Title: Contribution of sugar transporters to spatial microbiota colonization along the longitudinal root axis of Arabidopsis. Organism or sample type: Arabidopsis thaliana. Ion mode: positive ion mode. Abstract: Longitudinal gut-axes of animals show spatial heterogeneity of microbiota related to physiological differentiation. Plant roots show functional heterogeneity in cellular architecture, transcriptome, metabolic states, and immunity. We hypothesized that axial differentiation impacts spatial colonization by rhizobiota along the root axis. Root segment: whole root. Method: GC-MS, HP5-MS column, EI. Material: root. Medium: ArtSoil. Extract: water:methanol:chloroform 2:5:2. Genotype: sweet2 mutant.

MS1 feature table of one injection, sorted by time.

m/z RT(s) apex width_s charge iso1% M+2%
101.0 496 7.3e3 2 - - -
191.1 496 5.8e3 2 1 18 14
145.1 496 3.0e3 2 - - -
61.0 496 2.3e3 2 - - -
100.0 497 5.1e3 3 - - -
89.0 497 3.8e3 3 - - -
95.0 497 2.6e3 2 - - -
205.0 497 2.4e3 1 - - -
90.0 497 1.6e3 2 - - -
98.1 499 2.5e3 4 - - -
112.1 499 2.1e3 5 - - -
228.0 499 5.3e3 1 1 26 5
194.0 499 4.8e3 2 - - -
181.0 499 2.6e3 2 - - -
336.1 500 9.9e3 1 1 19 9
242.1 500 5.4e3 2 - - -
241.0 500 4.0e3 1 - - -
227.0 500 2.9e3 1 - - -
211.0 500 2.5e3 1 1 21 15
243.0 500 1.9e3 1 - - -
113.1 501 3.8e3 2 - - -
144.0 502 2.1e3 2 - - -
144.1 502 1.8e3 1 - - -
217.0 502 3.6e3 2 1 18 13
140.1 504 2.1e3 2 - - -
142.0 504 1.7e3 3 - - -
209.0 505 1.7e3 2 1 16 21
89.0 505 1.6e3 3 - - -
65.0 505 1.2e4 2 - - -
119.1 505 1.0e4 2 1 12 -
128.0 505 7.0e3 2 - - -
64.0 505 5.9e3 2 - - -
129.0 505 5.3e3 2 - - -
66.0 505 1.3e4 2 - - -
80.0 505 1.3e4 2 - - -
115.1 505 1.1e4 2 - - -
105.1 505 8.8e3 2 - - -
159.1 505 6.9e3 2 - - -
145.1 505 4.7e3 2 - - -
102.0 505 1.7e3 3 - - -
103.0 505 5.5e3 3 - - -
118.0 505 2.7e3 4 - - -
160.0 505 2.1e3 2 - - -
104.0 505 2.0e3 2 - - -
143.0 506 1.7e3 3 - - -
113.1 506 4.3e3 3 - - -
219.0 506 1.8e3 2 - - -
116.0 507 1.3e4 2 - - -
146.1 507 3.3e3 3 - - -
144.0 507 2.9e3 2 - - -
100.0 507 2.4e3 2 - - -
234.0 507 1.6e3 1 - - -
140.1 507 1.6e3 2 - - -
99.1 507 6.9e3 2 - - -
84.1 507 6.2e3 2 - - -
70.1 507 5.0e3 2 - - -
141.1 507 4.6e3 2 - - -
97.0 507 2.7e3 2 - - -
155.1 507 3.3e3 2 - - -
83.0 507 2.2e3 3 - - -
145.0 508 3.3e3 2 - - -
67.0 508 2.6e3 3 - - -
129.0 508 5.4e3 2 - - -
157.0 508 1.9e3 2 - - -
228.0 509 7.1e3 1 1 24 11
125.0 509 2.5e3 3 - - -
98.1 509 3.2e3 2 - - -
211.1 510 2.4e3 2 - - -
171.1 510 4.0e3 1 1 15 -
186.0 511 2.4e3 2 - - -
133.0 514 8.7e3 2 - - -
262.1 514 6.3e3 1 - - -
101.0 514 3.6e3 2 - - -
114.1 514 3.6e3 1 - - -
87.0 514 2.9e3 2 - - -
172.0 514 2.8e3 2 - - -
102.0 514 2.3e3 2 - - -
263.1 514 2.2e3 1 - - -
188.0 514 1.8e3 1 - - -
115.9 514 1.8e3 2 - - -
128.0 515 2.4e3 2 - - -
144.0 515 1.7e3 1 - - -
259.0 515 3.4e3 1 1 24 15
189.0 515 1.7e3 2 - - -
180.0 515 2.8e3 1 - - -
201.1 516 1.9e3 1 - - -
158.1 517 1.4e4 1 1 17 -
113.1 518 9.2e3 2 - - -
99.1 518 8.8e3 2 - - -
84.1 518 7.8e3 2 - - -
173.0 518 5.9e3 1 - - -
155.1 518 5.4e3 2 - - -
156.1 518 5.3e3 1 - - -
128.1 518 5.3e3 2 - - -
97.0 518 2.8e3 3 - - -
68.0 518 1.6e3 2 - - -
70.1 519 8.4e3 3 - - -
83.0 519 3.7e3 3 - - -
112.1 519 3.3e3 2 - - -
98.0 519 2.6e3 3 - - -
82.0 519 2.1e3 3 - - -
111.0 519 1.9e3 3 - - -
126.0 519 8.4e3 3 - - -
114.1 519 1.7e3 2 - - -
129.0 519 1.0e4 2 - - -
101.0 519 7.3e3 2 - - -
217.0 519 5.3e3 2 - - -
293.1 519 3.4e3 1 - - -
220.1 519 3.3e3 1 - - -
88.0 519 3.2e3 2 - - -
174.0 519 1.6e3 2 - - -
87.0 519 1.4e4 2 - - -
204.1 519 1.3e4 1 - - -
116.0 519 1.2e4 2 - - -
203.0 519 1.0e4 2 - - -
89.0 519 9.9e3 2 - - -
104.0 519 9.3e3 2 - - -
175.0 519 8.9e3 2 - - -
219.1 519 8.6e3 1 - - -
373.1 519 6.1e3 2 1 39 22
296.1 519 2.1e3 2 - - -
95.0 519 2.0e3 2 - - -
92.0 519 1.8e3 2 - - -
359.0 519 1.8e3 2 1 31 24
61.0 519 1.4e4 2 1 11 16
178.0 519 1.4e4 2 - - -
107.0 519 1.2e4 2 1 14 25
239.0 519 1.2e4 1 1 20 26
145.0 519 1.1e4 2 - - -
180.0 519 1.0e4 2 - - -
120.0 519 1.0e4 2 - - -
161.0 519 7.5e3 2 - - -
176.0 519 6.3e3 2 - - -
91.0 519 5.9e3 2 - - -
102.0 519 5.5e3 2 - - -
89.8 519 4.9e3 2 - - -
106.0 519 4.8e3 2 - - -
164.0 519 4.4e3 2 - - -
138.9 519 3.9e3 2 - - -
159.0 519 3.7e3 2 - - -
387.1 519 3.7e3 1 - - -
96.0 519 3.1e3 2 - - -
252.0 519 3.0e3 2 - - -
143.0 519 2.9e3 2 - - -
93.0 519 2.4e3 2 - - -
162.0 519 2.2e3 2 - - -
295.0 519 2.1e3 2 - - -
215.0 519 1.7e3 2 1 22 -
388.1 519 1.6e3 1 - - -
297.1 520 7.1e3 1 - - -
237.0 520 4.2e3 1 1 28 -
311.1 520 1.8e3 2 - - -
281.0 520 1.6e3 3 - - -
110.0 522 3.2e3 5 - - -
254.1 522 3.3e3 2 - - -
238.0 522 2.3e3 2 - - -
224.0 522 3.3e3 2 - - -
286.1 522 1.7e3 2 - - -
146.1 523 8.7e3 2 - - -
144.0 523 3.3e3 2 - - -
145.0 524 2.1e3 2 - - -
102.0 524 2.1e3 2 - - -
129.0 524 1.3e4 2 - - -
101.0 524 1.1e4 2 - - -
85.1 524 9.3e3 2 - - -
116.0 524 7.0e3 2 - - -
99.0 524 3.6e3 3 - - -
115.0 524 3.2e3 2 - - -
142.0 524 2.2e3 2 - - -
155.0 525 6.2e3 2 - - -
171.0 525 1.1e4 1 1 17 -
181.0 525 7.6e3 2 1 11 -
163.0 525 2.8e3 2 - - -
136.9 525 2.0e3 2 1 18 -
143.0 525 1.6e3 2 - - -
228.0 526 1.7e3 1 - - -
198.0 527 3.4e3 2 - - -
83.1 527 2.6e3 3 - - -
211.1 527 5.8e3 2 1 17 9
68.1 527 2.3e3 2 - - -
280.0 527 1.6e3 1 - - -
265.0 527 1.9e3 2 1 29 -
113.1 527 2.8e3 2 - - -
112.1 527 1.7e3 2 - - -
183.0 528 1.4e4 1 - - -
341.0 528 2.5e3 2 1 31 -
429.1 528 1.6e3 1 1 44 -
231.1 529 9.9e3 2 1 26 11
136.0 530 8.5e3 1 1 16 5
106.0 530 6.4e3 2 - - -
173.0 531 3.1e3 2 1 17 -
129.0 531 3.3e3 2 - - -
117.0 532 9.6e3 2 - - -
146.0 532 3.7e3 1 - - -
158.1 532 1.1e4 1 1 17 7
219.1 532 5.4e3 2 - - -
132.0 532 3.0e3 2 - - -
218.1 532 2.7e3 1 - - -
220.0 532 1.6e3 1 - - -
100.0 532 2.7e3 3 - - -
